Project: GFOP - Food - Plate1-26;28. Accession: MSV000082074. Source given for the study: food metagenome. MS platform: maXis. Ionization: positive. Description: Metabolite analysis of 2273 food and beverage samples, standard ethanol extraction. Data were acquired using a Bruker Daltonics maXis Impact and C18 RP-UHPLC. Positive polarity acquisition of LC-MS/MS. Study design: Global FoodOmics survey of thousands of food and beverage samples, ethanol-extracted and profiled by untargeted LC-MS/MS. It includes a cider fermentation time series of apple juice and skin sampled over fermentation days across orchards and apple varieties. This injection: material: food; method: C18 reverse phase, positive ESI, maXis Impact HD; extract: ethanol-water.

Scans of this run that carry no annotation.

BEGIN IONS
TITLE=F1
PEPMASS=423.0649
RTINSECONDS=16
185.0420 20
186.0455 2
203.0529 58
204.0558 4
205.0598 1
221.0637 2
365.1060 100
366.1084 12
367.1105 3
END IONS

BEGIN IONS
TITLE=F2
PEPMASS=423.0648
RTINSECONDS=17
185.0427 18
186.0460 2
203.0526 54
204.0552 5
221.0635 1
244.0795 1
365.1058 100
366.1099 11
367.1098 2
END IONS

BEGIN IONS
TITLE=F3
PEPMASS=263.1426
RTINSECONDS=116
104.0530 7
120.0804 5
130.0617 4
142.0641 19
145.0276 7
145.0764 12
149.0643 5
170.0597 100
171.0640 10
177.0512 4
188.0712 36
189.0757 4
END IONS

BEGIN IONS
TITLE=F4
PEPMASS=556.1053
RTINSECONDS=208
85.0289 2
97.0295 1
99.0446 1
105.0189 2
109.0288 4
127.0385 11
128.0458 1
145.0495 7
147.0259 3
159.0288 8
162.0371 100
163.0409 11
164.0331 4
213.0384 1
231.0498 6
410.0910 10
411.0947 2
END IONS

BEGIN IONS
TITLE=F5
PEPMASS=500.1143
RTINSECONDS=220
70.0658 5
86.0967 4
129.1017 6
159.0677 10
160.0220 100
161.0245 18
192.0480 91
193.0508 14
194.0355 5
194.0547 5
215.1394 9
223.1200 5
230.1362 8
301.1166 6
426.2017 6
444.2108 5
END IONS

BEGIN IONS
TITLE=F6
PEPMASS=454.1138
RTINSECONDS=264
73.0114 39
84.0443 19
99.0264 26
104.9826 76
112.0406 18
113.0418 53
116.0534 93
130.0487 38
142.0332 17
147.0294 88
162.0216 44
170.0805 100
179.0480 30
202.0520 84
219.0797 87
233.0591 15
273.0906 19
291.0622 18
END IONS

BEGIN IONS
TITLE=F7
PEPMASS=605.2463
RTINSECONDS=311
85.0276 6
129.0564 8
161.1358 5
203.1791 5
219.0189 9
237.0273 14
261.0280 17
279.0380 100
280.0410 7
297.0495 6
307.0375 5
321.0473 20
322.0540 5
335.0672 19
389.0410 14
407.0459 5
425.0558 5
489.2546 8
END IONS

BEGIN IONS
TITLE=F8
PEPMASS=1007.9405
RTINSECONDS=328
127.0369 14
135.1189 14
145.0492 44
163.0598 29
189.1623 13
279.0393 17
325.1147 25
393.0710 15
483.1023 24
629.1230 100
630.1266 25
712.3572 19
712.8526 16
759.3469 15
759.8547 12
793.3768 70
793.8771 57
794.3760 26
END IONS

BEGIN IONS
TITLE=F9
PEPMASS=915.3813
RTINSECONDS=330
127.0414 5
145.0508 10
249.0645 4
567.1578 11
568.1440 4
569.1165 6
569.1725 24
570.1828 6
571.1717 4
595.1444 13
611.1437 18
613.1569 62
614.1632 20
615.1666 6
871.3924 11
872.3923 8
886.9179 5
915.3809 100
END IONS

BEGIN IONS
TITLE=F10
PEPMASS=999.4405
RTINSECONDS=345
85.0302 12
127.0375 9
145.0489 20
147.0628 10
163.0631 13
249.0615 9
413.2718 16
431.2819 26
483.1024 12
629.1232 100
630.1246 24
631.1255 13
704.3546 12
704.8471 17
751.3465 15
785.3699 34
785.8850 21
786.3836 14
END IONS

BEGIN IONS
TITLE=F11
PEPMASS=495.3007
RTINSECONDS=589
492.5638 13
495.3022 100
END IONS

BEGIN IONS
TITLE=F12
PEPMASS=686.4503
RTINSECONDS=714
671.1169 10
683.4444 5
686.4473 100
END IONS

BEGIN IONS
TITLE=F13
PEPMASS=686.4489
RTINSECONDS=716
591.3802 4
670.7841 4
671.1117 5
683.4370 5
686.4492 100
END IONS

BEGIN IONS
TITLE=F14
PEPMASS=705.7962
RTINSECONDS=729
423.2715 8
690.1414 5
690.4679 7
705.7989 100
END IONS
